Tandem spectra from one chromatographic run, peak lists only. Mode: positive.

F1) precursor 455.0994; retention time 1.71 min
m/z: 123.0438,139.0388,140.0394,147.0429,160.9905,165.9924,179.0009,197.0110,207.0664,209.0092,225.0378,227.0229,239.0262,257.0313,317.0308,329.0335,333.0169,347.0442,351.0386,365.0540,366.0627
int: 10,100,8,9,5,6,4,5,5,6,4,11,4,5,6,11,4,20,7,18,4

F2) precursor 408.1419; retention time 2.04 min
m/z: 122.0418,135.0327,138.0660,144.0363,149.0817,153.0416,166.0449,175.0502,194.0791,195.0580,195.0868,196.0477,201.0729,204.0615,210.0752,214.0598,217.0688,223.0663,232.0713,235.0784,241.0764,242.0777,251.0471,255.0392,269.0562,273.0485,287.0657,320.1061
int: 3,3,6,13,5,11,24,13,12,8,16,5,3,25,8,3,57,14,100,13,90,4,5,5,10,8,14,29

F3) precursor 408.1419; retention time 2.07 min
m/z: 122.0420,135.0302,138.0661,144.0362,149.0823,153.0417,166.0453,175.0502,194.0795,195.0577,195.0874,196.0488,201.0717,204.0621,210.0767,214.0589,217.0691,223.0669,232.0717,235.0796,241.0764,242.0795,251.0455,255.0400,269.0558,273.0498,287.0650,320.1070
int: 4,4,6,14,6,11,25,17,12,8,15,6,4,22,10,4,73,16,100,13,95,4,4,4,11,10,12,33

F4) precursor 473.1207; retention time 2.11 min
m/z: 84.9602,102.9698,123.0448,139.0395,191.0329,195.0871,279.0403,287.0635,293.0363,297.0493,298.0524,301.0736,315.0601,316.0638
int: 41,12,4,4,4,22,15,6,4,83,16,4,100,14

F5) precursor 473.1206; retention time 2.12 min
m/z: 84.9599,123.0422,139.0384,163.0384,195.0869,279.0393,280.0376,297.0499,298.0509,301.0756,315.0162,315.0615,316.0614,319.0597,323.0721
int: 44,6,6,6,15,19,5,86,5,6,4,100,12,5,5

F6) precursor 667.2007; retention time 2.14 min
m/z: 84.9597,102.9705,139.0374,195.0867,279.0393,280.0409,297.0506,298.0527,299.0919,301.0497,315.0606,316.0629,317.0628,318.0441,319.0500,471.1001,473.1176,474.1217,491.1313
int: 9,2,1,10,15,2,81,9,1,1,100,13,2,1,2,1,6,1,3

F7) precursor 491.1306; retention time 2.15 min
m/z: 136.0522,138.0641,154.0580,163.0377,180.0627,193.0714,194.0824,195.0869,196.0881,211.0811,213.9893,251.0218,253.0011,255.0184,266.9808,268.9967,269.0311,271.0124,284.9927,287.0117,289.0251,295.0118,297.0500,302.0277,313.0213,314.0281,315.0666,425.1029
int: 10,12,14,27,9,67,6,100,7,9,12,22,20,8,21,36,69,26,20,20,7,16,10,6,50,9,9,6

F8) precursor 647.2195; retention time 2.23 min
m/z: 123.0421,138.0663,163.0380,195.0871,196.0905,247.0613,283.0793,453.1371,644.0095,645.0057
int: 2,6,2,100,10,2,2,3,11,3

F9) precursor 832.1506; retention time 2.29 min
m/z: 211.1304,212.1332,644.0115,645.0128
int: 100,12,20,3

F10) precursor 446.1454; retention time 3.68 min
m/z: 123.0440,124.0466,139.0383,140.0393,147.0422,151.0401,153.0161,163.0382,189.0561,203.0333,231.0273,233.0477,243.0310,249.0405,259.0694,276.0888,277.0919,288.0891,294.0947,319.0462,337.0692,355.0844,365.0654,383.0777,410.1317,428.1374,429.1521,446.1494
int: 99,16,54,6,6,17,32,8,5,30,35,6,8,5,5,100,16,5,13,8,13,17,6,15,8,25,6,8

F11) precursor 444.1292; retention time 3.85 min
m/z: 123.0439,139.0387,147.0428,151.0401,153.0201,163.0405,177.0574,181.0487,203.0340,204.0383,205.0478,215.0365,231.0286,232.0293,248.0916,273.0369,276.0880,277.0904,288.0855,294.0972,337.0713,353.0686,355.0803,365.0704,371.0774,383.0786,410.1236,428.1374
int: 10,38,5,7,6,7,9,7,59,5,10,11,42,6,8,7,100,19,5,15,16,8,13,9,8,15,6,13

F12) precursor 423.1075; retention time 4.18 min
m/z: 123.0453,139.0411,147.0327,191.0344,203.0357,231.0276,243.0633,244.0652,257.0460,259.0571,271.0598,272.0636,273.0385,273.0746,301.0664,423.1070
int: 3,4,3,4,12,4,4,3,3,6,100,19,10,3,6,13

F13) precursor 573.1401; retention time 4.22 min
m/z: 123.0425,257.0442,269.0436,270.0446,271.0623,299.0568,334.0675,352.0810,353.0893,421.0919,422.0925,423.0954,526.1376,571.2720,573.1389
int: 3,3,32,6,3,3,5,3,3,100,23,6,4,5,17

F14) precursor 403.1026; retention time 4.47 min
m/z: 123.0434,147.0413,151.0392,163.0367,165.0526,177.0565,191.0347,193.0506,205.0495,206.0516,217.0485,233.0437,235.0584,247.0607,251.0575,252.0565,283.0598,313.0733,321.0795,325.0699,343.0809,344.0857,357.1026
int: 23,6,6,4,5,5,19,6,100,13,5,18,3,3,8,3,4,3,3,9,22,5,3

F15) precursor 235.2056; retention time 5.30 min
m/z: 180.0814,206.0844,207.0914,208.0966
int: 22,100,79,13

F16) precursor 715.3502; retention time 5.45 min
m/z: 250.1085,553.2944,715.3514
int: 4,10,100

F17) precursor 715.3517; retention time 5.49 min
m/z: 553.2982,554.3002,715.3509
int: 6,2,100

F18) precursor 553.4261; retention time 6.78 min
m/z: 109.0990,155.0099,198.9748,221.2277,239.2348,257.2508,275.2577,313.2736,495.3435,551.3399
int: 8,11,6,9,39,7,7,100,16,7

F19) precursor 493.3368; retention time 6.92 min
m/z: 85.1028,124.9997,184.0724,185.0761,239.2369,313.2725,314.2722
int: 7,9,100,5,10,22,7

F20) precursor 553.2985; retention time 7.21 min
m/z: 198.9726,199.9808,216.9881,377.2614,419.2789,463.2210,464.2201,476.2159,553.2986
int: 19,2,2,9,2,28,5,5,100

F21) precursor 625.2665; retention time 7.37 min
m/z: 289.9388,331.9527,393.9702,413.9755,415.9739,455.9876,475.9908,477.9899,540.0046,541.0085,552.2363,553.2414,558.0177,581.2759,582.2814,622.0291,623.0323,625.2663
int: 1,2,3,3,2,3,3,5,14,2,3,1,5,3,1,100,23,9

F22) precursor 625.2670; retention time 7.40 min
m/z: 269.9353,291.9396,331.9560,351.9604,393.9698,413.9784,415.9702,455.9896,457.9817,475.9934,477.9888,540.0056,541.0084,552.2391,558.0183,622.0286,623.0319,625.2660
int: 1,1,2,2,4,2,2,3,1,4,6,12,3,1,6,100,24,2

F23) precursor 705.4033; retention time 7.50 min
m/z: 543.3569,544.3527,644.0173,705.4044
int: 10,4,3,100

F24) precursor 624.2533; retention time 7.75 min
m/z: 331.9536,351.9609,393.9697,413.9776,415.9722,455.9850,475.9938,477.9899,540.0045,541.0063,558.0150,622.0287
int: 1,1,3,2,2,3,3,4,11,1,4,100

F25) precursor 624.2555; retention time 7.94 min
m/z: 331.9514,393.9721,413.9761,415.9713,455.9872,475.9944,477.9872,540.0063,541.0069,558.0164,605.2403,622.0290
int: 1,2,2,1,2,3,4,11,1,5,1,100

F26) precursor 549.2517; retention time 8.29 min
m/z: 421.2412,447.2074,461.2057,493.2672,520.2509,521.2557,522.2618,523.2745,549.2493
int: 5,4,5,12,4,34,9,4,100

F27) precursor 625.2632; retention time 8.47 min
m/z: 331.9528,351.9629,393.9725,413.9732,415.9758,455.9878,457.9838,475.9948,477.9900,538.2564,540.0069,541.0083,558.0150,565.2438,622.0286,623.0320,625.2666
int: 2,1,3,2,2,2,1,2,4,2,11,2,5,2,100,25,4

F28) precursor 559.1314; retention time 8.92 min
m/z: 559.1313
int: 100

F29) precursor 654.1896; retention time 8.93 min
m/z: 494.1580,496.1551,522.1431,539.2454,540.2469,594.1699,595.1744,596.1691,597.1678
int: 9,5,7,8,6,100,39,49,11

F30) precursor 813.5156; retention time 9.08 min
m/z: 125.0015,184.0728,519.2940,520.3019,535.2886,536.2902,813.5140
int: 2,10,10,2,10,2,100

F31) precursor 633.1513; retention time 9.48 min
m/z: 633.1519
int: 100

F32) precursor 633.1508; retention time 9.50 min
m/z: 633.1496
int: 100

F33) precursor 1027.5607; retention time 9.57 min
m/z: 681.3395,959.5692,960.5717,961.5786,981.5670
int: 7,100,78,26,5

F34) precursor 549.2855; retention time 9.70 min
m/z: 434.2422,435.2563,436.2625,447.2218,521.2977,522.2949,546.4834,547.4894,549.2864
int: 5,11,6,6,20,8,9,7,100

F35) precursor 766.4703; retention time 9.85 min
m/z: 184.0717,195.0018,196.0060,457.2367,571.4723,593.4493
int: 20,100,5,5,10,5

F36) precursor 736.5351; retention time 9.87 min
m/z: 164.0089,184.0756,306.2828,575.5045,597.4875,598.4836,695.4678,733.5299,736.5331
int: 3,2,2,3,3,2,2,2,100

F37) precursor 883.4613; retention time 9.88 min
m/z: 305.9807,547.2339,605.2416,606.2466,607.2568,608.2477,883.4622
int: 10,3,13,10,18,5,100

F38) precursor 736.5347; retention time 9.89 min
m/z: 164.0084,184.0751,320.2549,482.3111,575.4922,597.4810,736.5338
int: 1,1,1,2,1,1,100

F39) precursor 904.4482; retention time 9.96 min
m/z: 553.2209,736.5342,737.5356,738.5323
int: 4,100,50,11

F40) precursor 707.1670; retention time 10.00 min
m/z: 298.2707,707.1683
int: 3,100

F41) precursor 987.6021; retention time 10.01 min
m/z: 681.3604,782.5748,987.6010
int: 5,4,100

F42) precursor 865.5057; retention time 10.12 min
m/z: 323.1953,497.3132,519.2956,520.2997,559.2886,797.5184,798.5195,799.5254,800.5346,819.4972,820.5048,865.5124
int: 2,1,13,5,2,100,62,10,6,3,2,1

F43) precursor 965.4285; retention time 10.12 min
m/z: 195.0865,196.0853,335.2575,519.2942,520.2999,613.4766,797.5164,798.5230,799.5173,800.5276,961.6552
int: 29,1,2,8,3,2,100,54,15,2,2

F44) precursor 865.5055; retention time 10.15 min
m/z: 519.2917,520.2943,559.2928,797.5172,798.5191,799.5183,820.4989
int: 15,3,5,100,45,16,3

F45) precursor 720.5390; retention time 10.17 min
m/z: 575.5021,576.5070,577.5060,621.4892,720.5383
int: 4,12,11,4,100

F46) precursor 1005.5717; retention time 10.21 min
m/z: 681.3400,937.5867,938.5894,939.5923,940.5998,959.5635
int: 6,100,65,19,5,3

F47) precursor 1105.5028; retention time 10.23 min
m/z: 195.0866,313.2748,335.2578,780.5465,937.5831,938.5885,939.5899,940.6000,964.6140
int: 7,4,4,3,100,55,18,7,3

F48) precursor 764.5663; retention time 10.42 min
m/z: 184.0740,185.0760,186.0786,195.0000,317.8787,761.5895,762.6087,764.5646
int: 24,5,2,2,1,3,2,100

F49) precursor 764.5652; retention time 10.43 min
m/z: 124.9991,184.0729,185.0753,195.0053,482.2990,761.5895,764.5651
int: 1,11,1,1,1,1,100

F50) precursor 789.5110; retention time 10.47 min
m/z: 124.9969,184.0733,185.0782,786.1995,786.5833,787.5895,787.6180,789.5130
int: 5,100,5,8,4,4,7,32

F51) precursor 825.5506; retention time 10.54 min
m/z: 335.2464,519.2881,547.3254,764.5651,765.5735,825.5488
int: 5,14,9,6,7,100

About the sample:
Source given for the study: food metagenome
Mass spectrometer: maXis
Extract: ethanol
Material: food and beverage
Method: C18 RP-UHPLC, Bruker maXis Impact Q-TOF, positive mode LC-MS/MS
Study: Global Foodomics dataset 3500
Tags: food
